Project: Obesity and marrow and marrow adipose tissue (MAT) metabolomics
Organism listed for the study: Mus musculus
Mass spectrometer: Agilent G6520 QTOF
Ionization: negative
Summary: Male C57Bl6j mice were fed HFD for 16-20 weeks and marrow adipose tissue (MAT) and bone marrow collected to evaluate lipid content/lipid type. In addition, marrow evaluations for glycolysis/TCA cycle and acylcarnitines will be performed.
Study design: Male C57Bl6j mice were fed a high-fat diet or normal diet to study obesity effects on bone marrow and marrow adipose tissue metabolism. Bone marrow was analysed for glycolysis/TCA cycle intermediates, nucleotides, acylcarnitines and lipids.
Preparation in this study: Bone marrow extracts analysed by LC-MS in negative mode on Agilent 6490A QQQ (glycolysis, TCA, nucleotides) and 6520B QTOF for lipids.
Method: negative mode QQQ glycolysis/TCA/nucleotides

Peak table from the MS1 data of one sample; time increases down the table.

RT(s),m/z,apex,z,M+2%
1736,325.184,1.5e3,-,-
1736,661.377,1.1e3,-,-
1736,331.923,9.5e2,-,-
1736,404.997,8.5e2,-,-
1736,235.926,8.1e2,-,-
1737,485.269,9.1e2,-,-
1737,543.301,8.1e2,-,-
1737,729.369,7.9e2,-,-
1738,253.018,1.1e3,-,-
1739,329.926,1.0e3,-,-
1739,372.139,9.4e2,-,-
1739,432.261,9.3e2,-,-
1740,516.280,9.3e2,-,-
1740,514.285,8.1e2,-,-
1741,367.887,7.8e2,-,-
1742,391.123,8.1e2,-,-
1742,195.911,7.7e2,-,-
1743,208.073,1.1e3,-,-
1743,196.906,8.4e2,-,-
1744,447.275,9.0e2,-,-
1745,473.276,1.3e3,-,-
1745,434.300,9.0e2,-,-
1745,193.059,8.0e2,-,-
1746,673.352,1.1e3,-,-
1747,270.901,1.2e3,-,-
1747,390.131,1.1e3,-,-
1747,729.361,1.0e3,-,-
1747,270.939,8.8e2,-,-
1748,505.282,1.5e3,-,-
1748,490.288,1.4e3,-,-
1748,317.097,1.3e3,-,-
1749,276.053,1.6e3,-,-
1749,491.272,1.1e3,-,-
1749,475.293,9.2e2,-,-
1749,464.278,7.6e2,-,-
1750,209.066,1.1e3,-,-
1750,458.225,9.2e2,-,-
1751,502.263,1.3e3,-,-
1751,344.987,7.6e2,-,-
1752,504.295,1.4e3,-,-
